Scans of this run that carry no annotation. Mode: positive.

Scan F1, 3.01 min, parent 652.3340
{70.031 : 43, 120.054 : 43, 129.076 : 54, 136.050 : 77, 155.059 : 36, 171.055 : 43, 183.129 : 54, 211.126 : 76, 233.112 : 30, 279.121 : 100}

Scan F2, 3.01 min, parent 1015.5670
{244.151 : 4, 337.215 : 7, 365.209 : 8, 608.377 : 21, 609.379 : 7, 640.368 : 4, 755.447 : 4, 772.406 : 6, 1012.532 : 4, 1015.567 : 100}

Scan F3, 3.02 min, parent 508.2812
{136.051 : 95, 155.059 : 42, 183.129 : 40, 217.116 : 77, 229.138 : 39, 233.113 : 38, 244.151 : 100, 261.110 : 34, 337.214 : 84, 365.210 : 50}

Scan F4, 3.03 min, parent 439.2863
{70.030 : 18, 86.064 : 12, 116.043 : 17, 183.129 : 100, 184.132 : 14, 211.126 : 83, 212.129 : 12, 229.138 : 40, 324.218 : 11, 326.197 : 16}

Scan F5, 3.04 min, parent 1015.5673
{171.055 : 13, 186.103 : 11, 189.067 : 17, 608.376 : 21, 609.378 : 12, 640.367 : 29, 641.369 : 10, 1012.541 : 25, 1013.540 : 16, 1015.565 : 100}

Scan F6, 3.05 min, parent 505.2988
{70.031 : 21, 136.051 : 51, 155.059 : 12, 183.129 : 13, 217.117 : 8, 229.138 : 100, 230.141 : 16, 244.150 : 9, 249.145 : 14, 337.214 : 10}

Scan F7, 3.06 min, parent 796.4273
{183.129 : 38, 211.127 : 27, 249.145 : 13, 277.142 : 15, 292.117 : 39, 293.102 : 37, 310.128 : 49, 339.193 : 58, 520.275 : 100, 521.277 : 33}

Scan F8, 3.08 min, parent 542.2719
{70.031 : 24, 120.054 : 12, 129.076 : 15, 136.051 : 16, 169.112 : 32, 197.110 : 15, 226.139 : 16, 263.125 : 100, 264.128 : 19, 326.161 : 12}

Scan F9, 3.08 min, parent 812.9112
{166.065 : 11, 169.111 : 8, 263.125 : 100, 264.129 : 17, 326.163 : 10, 392.175 : 7, 405.175 : 8, 681.844 : 13, 682.344 : 10, 812.910 : 84}

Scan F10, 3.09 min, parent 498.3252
{70.030 : 7, 86.065 : 6, 127.060 : 45, 155.058 : 100, 156.062 : 10, 183.130 : 8, 240.155 : 23, 268.152 : 28, 269.154 : 7, 339.228 : 7}

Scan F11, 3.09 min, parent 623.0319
{393.964 : 24, 413.971 : 14, 415.965 : 14, 455.984 : 19, 475.990 : 22, 477.986 : 34, 540.004 : 100, 541.006 : 10, 558.015 : 33, 623.032 : 93}

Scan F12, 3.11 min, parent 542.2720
{70.031 : 25, 84.049 : 13, 120.054 : 13, 129.077 : 18, 136.051 : 18, 169.112 : 31, 197.109 : 18, 226.139 : 16, 263.125 : 100, 264.129 : 18}

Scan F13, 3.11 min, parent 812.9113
{229.138 : 20, 263.125 : 100, 264.127 : 20, 312.182 : 37, 330.193 : 46, 431.243 : 20, 482.293 : 27, 641.388 : 57, 642.391 : 23, 812.910 : 78}

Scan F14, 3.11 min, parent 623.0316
{331.945 : 11, 393.964 : 22, 413.971 : 14, 415.967 : 13, 455.983 : 17, 475.990 : 19, 477.985 : 37, 540.004 : 95, 558.015 : 34, 623.032 : 100}

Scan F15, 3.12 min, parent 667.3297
{70.031 : 29, 116.043 : 80, 136.051 : 30, 185.073 : 30, 217.116 : 78, 226.103 : 42, 226.139 : 48, 227.087 : 100, 233.081 : 60, 245.111 : 48}

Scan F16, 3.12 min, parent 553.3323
{70.030 : 18, 86.065 : 13, 129.077 : 13, 136.050 : 14, 200.121 : 29, 229.138 : 85, 230.141 : 13, 263.126 : 13, 326.197 : 100, 327.200 : 29}

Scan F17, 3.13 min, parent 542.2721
{70.031 : 30, 84.049 : 15, 120.054 : 21, 129.076 : 24, 136.050 : 18, 169.112 : 34, 197.110 : 20, 226.138 : 17, 263.125 : 100, 264.128 : 19}

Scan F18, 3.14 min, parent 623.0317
{331.942 : 10, 393.964 : 21, 413.971 : 13, 415.967 : 13, 455.983 : 19, 475.989 : 22, 477.985 : 39, 540.004 : 98, 558.013 : 33, 623.032 : 100}

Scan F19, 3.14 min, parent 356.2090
{70.031 : 12, 84.012 : 19, 86.065 : 70, 110.044 : 15, 120.054 : 14, 129.040 : 44, 132.076 : 16, 169.114 : 13, 197.109 : 100, 198.109 : 10}

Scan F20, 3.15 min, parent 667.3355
{70.030 : 48, 116.043 : 46, 183.130 : 52, 211.126 : 49, 217.116 : 67, 226.103 : 87, 263.126 : 100, 343.189 : 51, 373.178 : 43, 520.272 : 56}

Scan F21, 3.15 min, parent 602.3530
{70.030 : 18, 86.065 : 11, 129.076 : 13, 169.113 : 10, 183.129 : 41, 211.126 : 48, 263.125 : 15, 279.121 : 100, 280.124 : 18, 602.351 : 12}

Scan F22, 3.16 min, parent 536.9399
{70.031 : 21, 84.049 : 15, 129.076 : 23, 136.051 : 13, 169.112 : 25, 217.116 : 13, 226.139 : 21, 263.125 : 100, 264.129 : 18, 389.179 : 16}

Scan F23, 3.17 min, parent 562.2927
{70.031 : 11, 120.054 : 16, 166.064 : 10, 217.116 : 10, 226.139 : 14, 263.125 : 100, 264.128 : 20, 326.160 : 10, 373.216 : 9, 536.285 : 17}

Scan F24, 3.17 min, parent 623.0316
{331.945 : 11, 393.964 : 23, 413.970 : 12, 415.967 : 13, 455.982 : 19, 475.990 : 23, 477.986 : 37, 540.004 : 96, 558.014 : 31, 623.032 : 100}

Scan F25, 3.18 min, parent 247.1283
{98.028 : 9, 103.025 : 17, 113.007 : 19, 117.044 : 11, 118.038 : 10, 120.054 : 100, 121.058 : 9, 124.061 : 11, 154.050 : 25, 174.107 : 54}

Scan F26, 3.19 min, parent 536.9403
{70.031 : 21, 84.049 : 16, 120.054 : 13, 129.076 : 24, 136.051 : 14, 169.112 : 25, 226.139 : 23, 263.125 : 100, 264.128 : 18, 389.178 : 17}

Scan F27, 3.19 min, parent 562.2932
{70.031 : 12, 120.054 : 15, 129.077 : 10, 166.065 : 11, 217.116 : 9, 226.139 : 18, 263.125 : 100, 264.128 : 18, 326.161 : 11, 536.284 : 13}

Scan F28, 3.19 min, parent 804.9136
{129.077 : 11, 166.064 : 13, 226.138 : 7, 240.120 : 7, 263.125 : 100, 264.129 : 16, 326.161 : 9, 389.178 : 16, 633.311 : 7, 804.911 : 61}

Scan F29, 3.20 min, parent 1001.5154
{155.059 : 6, 230.098 : 11, 337.214 : 15, 365.210 : 19, 594.324 : 35, 595.326 : 13, 741.398 : 6, 772.406 : 16, 773.410 : 6, 1001.515 : 100}

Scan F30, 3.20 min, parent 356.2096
{84.012 : 24, 86.065 : 100, 110.043 : 6, 120.055 : 6, 129.040 : 7, 132.076 : 27, 136.050 : 13, 141.043 : 7, 197.109 : 75, 198.110 : 7}

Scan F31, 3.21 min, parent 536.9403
{70.031 : 24, 129.077 : 24, 169.112 : 26, 183.129 : 19, 211.127 : 36, 215.121 : 45, 226.139 : 22, 229.138 : 33, 263.125 : 100, 264.129 : 20}

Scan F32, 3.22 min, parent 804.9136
{129.077 : 13, 136.051 : 8, 166.065 : 11, 226.140 : 9, 240.118 : 8, 263.126 : 100, 264.129 : 20, 326.160 : 8, 389.179 : 18, 804.912 : 51}

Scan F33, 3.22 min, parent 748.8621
{166.065 : 12, 196.041 : 19, 217.116 : 14, 226.140 : 13, 259.061 : 10, 263.126 : 100, 264.129 : 20, 277.073 : 24, 714.384 : 11, 746.448 : 15}

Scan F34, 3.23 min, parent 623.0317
{331.945 : 12, 393.964 : 21, 413.970 : 14, 415.967 : 13, 455.984 : 18, 475.990 : 22, 477.986 : 35, 540.005 : 98, 558.015 : 31, 623.032 : 100}

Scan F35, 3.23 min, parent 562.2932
{70.031 : 26, 120.054 : 22, 129.077 : 15, 136.051 : 21, 166.065 : 15, 169.112 : 17, 197.110 : 19, 226.139 : 20, 263.126 : 100, 326.161 : 16}

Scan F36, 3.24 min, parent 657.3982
{169.112 : 3, 171.128 : 9, 195.094 : 3, 197.110 : 5, 199.125 : 15, 263.125 : 50, 264.128 : 8, 360.184 : 100, 361.187 : 25, 459.256 : 4}

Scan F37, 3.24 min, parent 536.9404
{70.031 : 25, 120.054 : 18, 129.076 : 26, 136.050 : 17, 169.112 : 31, 211.126 : 23, 215.122 : 34, 226.138 : 24, 229.139 : 21, 263.125 : 100}

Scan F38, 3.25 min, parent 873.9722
{263.125 : 16, 266.101 : 12, 351.194 : 51, 352.198 : 8, 379.191 : 36, 450.266 : 16, 478.260 : 35, 479.263 : 10, 591.352 : 12, 873.970 : 100}

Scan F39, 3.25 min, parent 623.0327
{331.945 : 11, 393.964 : 23, 413.971 : 14, 415.967 : 15, 455.982 : 20, 475.990 : 21, 477.986 : 43, 540.004 : 99, 558.015 : 31, 623.032 : 100}

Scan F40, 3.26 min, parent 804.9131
{70.032 : 16, 120.054 : 16, 129.075 : 18, 136.050 : 20, 189.067 : 15, 226.140 : 15, 263.126 : 100, 264.128 : 27, 326.163 : 16, 804.911 : 48}

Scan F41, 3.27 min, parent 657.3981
{70.031 : 4, 169.112 : 4, 171.128 : 9, 195.094 : 4, 197.110 : 6, 199.125 : 14, 263.125 : 54, 264.129 : 9, 360.183 : 100, 361.186 : 24}

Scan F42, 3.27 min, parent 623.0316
{331.944 : 12, 393.964 : 21, 413.970 : 14, 415.967 : 12, 455.983 : 21, 475.991 : 22, 477.985 : 37, 540.004 : 100, 558.015 : 31, 623.032 : 93}

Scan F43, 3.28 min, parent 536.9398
{70.030 : 20, 120.053 : 20, 129.077 : 25, 136.050 : 19, 169.112 : 33, 197.109 : 20, 226.138 : 18, 245.113 : 14, 263.125 : 100, 264.128 : 23}

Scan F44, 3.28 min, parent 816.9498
{70.031 : 44, 120.053 : 70, 136.050 : 38, 230.097 : 100, 244.115 : 40, 263.126 : 84, 351.194 : 90, 379.193 : 54, 478.263 : 61, 816.948 : 76}

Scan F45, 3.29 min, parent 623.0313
{331.944 : 13, 393.964 : 21, 413.971 : 15, 415.966 : 15, 455.982 : 20, 475.990 : 20, 477.985 : 39, 540.004 : 100, 558.015 : 31, 623.032 : 93}

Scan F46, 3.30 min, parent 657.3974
{70.031 : 9, 116.043 : 12, 199.125 : 16, 217.116 : 11, 226.139 : 12, 227.086 : 11, 263.126 : 56, 264.129 : 11, 360.184 : 100, 361.187 : 29}

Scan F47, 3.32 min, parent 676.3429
{70.031 : 9, 120.054 : 11, 166.064 : 11, 217.117 : 9, 226.139 : 15, 263.125 : 100, 264.128 : 19, 326.161 : 7, 376.161 : 15, 676.343 : 10}

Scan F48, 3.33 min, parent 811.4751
{197.109 : 6, 254.136 : 13, 263.125 : 21, 325.214 : 12, 353.209 : 22, 360.184 : 100, 361.187 : 25, 424.287 : 14, 452.282 : 20, 811.474 : 7}

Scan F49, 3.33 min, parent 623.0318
{331.944 : 12, 393.963 : 21, 413.971 : 16, 415.967 : 13, 455.983 : 20, 475.989 : 21, 477.985 : 38, 540.004 : 94, 558.015 : 32, 623.031 : 100}

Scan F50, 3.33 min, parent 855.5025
{263.125 : 19, 296.186 : 8, 298.164 : 18, 360.183 : 100, 361.187 : 21, 397.238 : 35, 398.241 : 7, 496.310 : 36, 497.313 : 11, 855.501 : 17}

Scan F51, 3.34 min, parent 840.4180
{226.101 : 34, 244.114 : 32, 263.125 : 52, 341.173 : 100, 342.176 : 24, 434.198 : 41, 531.254 : 15, 644.339 : 20, 689.334 : 25, 840.419 : 18}

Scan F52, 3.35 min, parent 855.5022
{197.110 : 8, 263.126 : 22, 298.165 : 20, 360.183 : 100, 361.187 : 24, 397.238 : 38, 398.241 : 8, 496.310 : 35, 497.312 : 10, 855.501 : 15}

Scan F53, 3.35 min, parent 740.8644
{70.031 : 7, 166.065 : 9, 217.116 : 21, 226.139 : 15, 233.079 : 10, 245.113 : 8, 261.077 : 7, 263.125 : 100, 264.129 : 19, 714.384 : 13}

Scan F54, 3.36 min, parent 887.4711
{183.129 : 10, 261.110 : 10, 337.214 : 33, 365.210 : 46, 366.214 : 8, 480.278 : 53, 481.281 : 13, 627.349 : 10, 772.405 : 13, 887.470 : 100}

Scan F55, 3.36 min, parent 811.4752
{155.059 : 7, 254.135 : 13, 263.126 : 29, 325.213 : 14, 351.194 : 7, 353.210 : 23, 360.184 : 100, 361.187 : 25, 424.287 : 12, 452.282 : 18}

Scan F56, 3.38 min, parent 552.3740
{70.031 : 10, 86.065 : 6, 183.129 : 37, 211.127 : 51, 212.130 : 8, 229.138 : 100, 230.142 : 16, 324.218 : 11, 342.229 : 5, 552.374 : 11}

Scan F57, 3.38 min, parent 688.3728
{116.043 : 24, 169.112 : 100, 197.110 : 25, 338.126 : 56, 339.130 : 13, 409.202 : 52, 437.198 : 77, 438.202 : 17, 550.283 : 17, 568.333 : 15}

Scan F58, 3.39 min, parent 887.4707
{229.139 : 14, 263.124 : 13, 337.215 : 42, 365.211 : 49, 383.222 : 33, 480.278 : 51, 481.280 : 13, 627.349 : 23, 772.406 : 13, 887.472 : 100}

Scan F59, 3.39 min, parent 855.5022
{263.126 : 31, 298.165 : 18, 341.172 : 15, 360.184 : 100, 361.188 : 24, 397.239 : 36, 496.308 : 29, 851.909 : 26, 852.419 : 18, 855.494 : 13}

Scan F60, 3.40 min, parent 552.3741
{70.031 : 11, 86.065 : 7, 183.129 : 39, 184.133 : 5, 211.127 : 50, 212.130 : 7, 229.139 : 100, 230.142 : 15, 324.218 : 10, 552.373 : 10}

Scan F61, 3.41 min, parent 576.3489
{86.065 : 18, 171.127 : 13, 183.129 : 15, 231.154 : 29, 390.724 : 21, 404.720 : 53, 405.221 : 28, 447.266 : 17, 461.267 : 33, 574.357 : 100}

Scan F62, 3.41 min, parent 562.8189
{70.031 : 13, 120.054 : 12, 171.128 : 38, 199.125 : 40, 245.099 : 100, 246.101 : 14, 342.172 : 25, 427.265 : 10, 455.261 : 23, 472.288 : 11}

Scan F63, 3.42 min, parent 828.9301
{226.102 : 14, 244.114 : 25, 341.172 : 100, 342.176 : 20, 434.198 : 19, 526.267 : 10, 644.340 : 10, 645.342 : 10, 673.339 : 23, 674.342 : 9}

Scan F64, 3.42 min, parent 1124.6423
{583.322 : 51, 584.323 : 20, 781.464 : 29, 827.432 : 100, 828.435 : 42, 880.531 : 44, 881.535 : 33, 926.502 : 44, 927.497 : 24, 1124.640 : 78}

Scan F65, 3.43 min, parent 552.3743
{70.031 : 13, 86.065 : 7, 183.129 : 41, 184.132 : 6, 211.127 : 50, 212.129 : 8, 229.138 : 100, 230.142 : 15, 324.218 : 10, 552.373 : 9}

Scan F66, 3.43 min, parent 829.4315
{226.102 : 17, 244.114 : 25, 341.173 : 100, 342.176 : 20, 434.199 : 18, 526.268 : 12, 644.341 : 10, 645.344 : 9, 673.339 : 20, 674.344 : 8}

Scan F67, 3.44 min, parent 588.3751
{86.065 : 30, 120.053 : 36, 183.129 : 62, 211.126 : 68, 217.116 : 71, 245.113 : 100, 246.116 : 21, 358.204 : 50, 471.292 : 20, 588.374 : 24}

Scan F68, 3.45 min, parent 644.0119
{70.031 : 21, 155.059 : 26, 169.113 : 18, 183.129 : 28, 211.127 : 26, 245.099 : 25, 263.126 : 71, 360.183 : 100, 361.186 : 16, 541.295 : 18}

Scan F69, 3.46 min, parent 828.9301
{226.102 : 19, 244.114 : 26, 341.172 : 100, 342.176 : 21, 434.199 : 21, 526.268 : 13, 644.341 : 10, 645.344 : 10, 673.337 : 23, 674.341 : 10}

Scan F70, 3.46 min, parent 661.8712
{245.098 : 100, 246.101 : 14, 263.125 : 9, 298.165 : 12, 360.184 : 10, 397.237 : 16, 455.261 : 11, 496.310 : 21, 583.323 : 20, 584.327 : 8}

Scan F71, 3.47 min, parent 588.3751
{70.030 : 18, 86.064 : 16, 120.054 : 18, 183.129 : 52, 211.126 : 66, 217.117 : 30, 245.113 : 48, 263.125 : 100, 324.219 : 15, 358.204 : 25}

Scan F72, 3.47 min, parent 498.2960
{116.043 : 100, 120.053 : 68, 171.128 : 81, 199.125 : 88, 217.116 : 31, 227.088 : 33, 245.115 : 37, 342.171 : 76, 427.265 : 29, 455.260 : 57}

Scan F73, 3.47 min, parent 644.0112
{70.031 : 35, 86.064 : 26, 120.054 : 24, 129.076 : 31, 155.059 : 18, 183.129 : 25, 211.127 : 21, 263.126 : 100, 360.184 : 92, 644.010 : 22}

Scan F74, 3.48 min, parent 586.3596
{70.030 : 14, 86.064 : 8, 183.129 : 37, 211.126 : 46, 212.130 : 7, 217.117 : 7, 263.125 : 100, 264.128 : 17, 324.217 : 9, 586.358 : 8}

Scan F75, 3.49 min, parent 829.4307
{226.104 : 18, 244.114 : 27, 341.173 : 100, 342.176 : 18, 434.198 : 22, 526.266 : 14, 644.341 : 12, 645.343 : 10, 673.336 : 21, 674.342 : 10}

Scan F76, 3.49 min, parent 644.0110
{70.032 : 24, 120.054 : 42, 129.076 : 32, 169.112 : 40, 183.129 : 33, 211.126 : 31, 263.125 : 90, 360.183 : 100, 361.184 : 25, 644.011 : 43}

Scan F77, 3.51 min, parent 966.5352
{263.125 : 14, 360.183 : 100, 361.186 : 22, 381.206 : 4, 409.202 : 15, 459.256 : 4, 480.278 : 5, 508.274 : 21, 509.277 : 5, 607.344 : 9}

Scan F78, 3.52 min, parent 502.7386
{120.054 : 59, 380.674 : 13, 396.695 : 18, 407.188 : 43, 407.689 : 21, 420.196 : 19, 429.202 : 75, 429.704 : 48, 480.725 : 16, 502.737 : 100}

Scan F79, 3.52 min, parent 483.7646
{140.046 : 21, 169.112 : 65, 197.110 : 55, 263.125 : 100, 296.185 : 69, 310.128 : 26, 360.183 : 92, 381.205 : 26, 395.258 : 66, 409.202 : 37}

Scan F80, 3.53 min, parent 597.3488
{70.031 : 41, 86.065 : 38, 116.042 : 59, 227.086 : 66, 245.102 : 42, 298.163 : 40, 342.172 : 46, 397.237 : 62, 496.310 : 100, 583.321 : 44}

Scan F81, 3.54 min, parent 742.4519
{155.059 : 49, 183.129 : 79, 211.126 : 100, 231.154 : 33, 324.218 : 41, 399.196 : 28, 441.302 : 84, 512.284 : 29, 625.370 : 31, 742.452 : 37}

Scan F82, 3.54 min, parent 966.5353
{263.125 : 15, 360.183 : 100, 361.186 : 21, 381.207 : 5, 409.203 : 15, 410.206 : 4, 480.278 : 5, 508.274 : 20, 509.277 : 6, 607.344 : 9}

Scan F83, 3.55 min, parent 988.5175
{86.064 : 2, 120.054 : 2, 189.067 : 4, 263.128 : 2, 360.183 : 6, 361.187 : 2, 841.446 : 2, 944.489 : 2, 960.451 : 1, 988.516 : 100}

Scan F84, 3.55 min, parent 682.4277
{86.065 : 50, 183.129 : 46, 185.145 : 79, 211.127 : 76, 213.142 : 45, 231.154 : 100, 441.302 : 70, 510.800 : 78, 511.302 : 46, 567.844 : 38}

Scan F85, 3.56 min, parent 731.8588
{70.031 : 7, 166.065 : 11, 217.116 : 15, 226.138 : 20, 263.125 : 100, 264.128 : 17, 340.123 : 8, 644.011 : 10, 714.382 : 13, 715.382 : 5}

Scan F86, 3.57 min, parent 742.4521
{155.059 : 72, 183.129 : 93, 189.067 : 37, 211.126 : 100, 229.139 : 33, 231.155 : 37, 302.139 : 32, 324.218 : 45, 441.303 : 96, 742.451 : 39}

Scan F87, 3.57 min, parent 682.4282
{86.065 : 56, 183.129 : 52, 185.144 : 78, 211.126 : 47, 229.138 : 47, 231.154 : 100, 263.125 : 38, 441.301 : 48, 510.802 : 60, 511.300 : 48}

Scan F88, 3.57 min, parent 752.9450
{197.109 : 3, 211.127 : 4, 263.125 : 29, 264.129 : 5, 360.183 : 100, 361.187 : 25, 362.188 : 3, 459.255 : 3, 638.349 : 3, 751.439 : 5}

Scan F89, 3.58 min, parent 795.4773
{86.065 : 29, 183.129 : 34, 211.127 : 39, 231.154 : 67, 280.154 : 43, 326.160 : 31, 393.243 : 33, 441.301 : 49, 680.393 : 30, 795.477 : 100}

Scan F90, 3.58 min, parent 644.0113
{70.031 : 18, 86.064 : 32, 120.053 : 19, 129.077 : 19, 136.051 : 100, 169.111 : 16, 181.077 : 30, 263.124 : 17, 292.117 : 15, 644.008 : 26}

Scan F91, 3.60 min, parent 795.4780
{86.064 : 30, 183.129 : 27, 211.126 : 35, 231.154 : 64, 280.153 : 45, 326.161 : 27, 393.244 : 30, 439.251 : 33, 441.302 : 44, 795.478 : 100}

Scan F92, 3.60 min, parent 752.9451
{211.127 : 3, 263.126 : 29, 264.128 : 5, 308.186 : 3, 360.184 : 100, 361.187 : 23, 362.190 : 3, 459.258 : 3, 638.351 : 4, 751.437 : 5}

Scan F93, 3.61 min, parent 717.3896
{169.113 : 17, 245.098 : 100, 310.129 : 15, 381.206 : 26, 409.202 : 52, 455.261 : 17, 480.278 : 16, 508.274 : 48, 583.323 : 47, 584.325 : 19}

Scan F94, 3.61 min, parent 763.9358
{183.129 : 30, 211.127 : 26, 263.125 : 25, 360.183 : 100, 361.186 : 22, 707.394 : 53, 707.895 : 50, 708.395 : 24, 708.894 : 8, 763.935 : 27}

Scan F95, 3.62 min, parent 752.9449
{70.031 : 3, 195.094 : 3, 263.125 : 34, 264.129 : 6, 360.183 : 100, 361.186 : 24, 362.189 : 4, 459.255 : 3, 638.351 : 4, 751.437 : 6}

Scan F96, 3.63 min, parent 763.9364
{183.129 : 24, 211.126 : 26, 263.125 : 27, 360.184 : 100, 361.186 : 23, 707.393 : 50, 707.895 : 44, 708.395 : 25, 708.896 : 8, 763.936 : 27}

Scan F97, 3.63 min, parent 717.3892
{169.112 : 23, 189.067 : 55, 245.099 : 100, 310.129 : 19, 381.207 : 24, 409.201 : 69, 508.274 : 46, 509.280 : 18, 583.324 : 33, 584.320 : 23}

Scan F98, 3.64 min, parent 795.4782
{86.065 : 43, 171.041 : 100, 183.128 : 37, 189.067 : 57, 199.089 : 44, 211.127 : 43, 231.154 : 54, 263.125 : 52, 360.186 : 33, 795.479 : 43}

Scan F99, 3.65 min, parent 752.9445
{183.129 : 3, 211.126 : 3, 263.125 : 34, 264.128 : 5, 360.183 : 100, 361.186 : 24, 362.189 : 4, 459.256 : 3, 638.352 : 4, 751.436 : 5}

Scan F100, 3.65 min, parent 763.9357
{86.065 : 11, 183.129 : 26, 211.127 : 21, 263.126 : 27, 360.184 : 100, 361.186 : 25, 707.393 : 54, 707.895 : 46, 708.395 : 23, 763.935 : 28}

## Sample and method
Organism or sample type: Staphylococcus sp.
Acquired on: impact HD
Preparation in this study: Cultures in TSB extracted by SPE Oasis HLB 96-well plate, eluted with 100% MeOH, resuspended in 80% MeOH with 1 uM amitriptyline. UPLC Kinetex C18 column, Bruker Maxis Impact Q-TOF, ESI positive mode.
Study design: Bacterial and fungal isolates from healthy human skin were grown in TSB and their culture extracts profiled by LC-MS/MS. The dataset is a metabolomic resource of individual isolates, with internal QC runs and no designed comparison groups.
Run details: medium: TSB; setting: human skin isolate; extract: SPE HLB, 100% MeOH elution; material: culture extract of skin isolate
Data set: Human Skin Microbiome Isolates
Keywords: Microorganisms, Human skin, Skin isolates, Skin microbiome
